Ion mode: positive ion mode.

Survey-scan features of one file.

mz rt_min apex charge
135.947 1.38 9.1e0 -
143.955 1.39 1.0e1 -
143.035 1.40 2.8e1 -
227.013 1.40 5.3e1 -
127.043 1.40 1.4e1 -
134.046 1.41 1.0e1 -
261.048 1.42 3.4e1 -
145.929 1.42 1.3e1 -
461.941 1.43 8.1e0 -
148.056 1.44 1.3e1 -
143.961 1.45 1.3e1 -
134.041 1.45 7.1e0 -
464.956 1.48 4.6e1 -
101.044 1.48 6.0e0 -
170.019 1.49 3.5e1 -
247.123 1.49 2.7e1 -
148.062 1.49 2.3e1 -
320.128 1.49 2.1e1 -
299.964 1.49 1.6e1 -
244.980 1.49 1.4e1 -
444.943 1.49 1.4e1 -
189.123 1.50 2.9e1 -
322.568 1.50 2.3e1 -
451.958 1.50 2.0e1 -
111.013 1.51 4.2e1 -
391.957 1.51 2.1e1 -
114.968 1.51 1.4e1 -
569.116 1.51 6.1e0 -
157.013 1.51 4.6e1 -
440.955 1.51 4.6e1 -
673.130 1.51 2.9e1 -
175.024 1.51 2.5e1 -
104.111 1.51 1.4e1 -
189.038 1.51 1.3e1 -
363.517 1.51 8.1e0 -
229.149 1.53 5.4e1 -
130.021 1.54 1.1e1 -
323.065 1.55 1.2e1 -
365.085 1.56 2.4e1 -
256.118 1.56 3.1e1 -
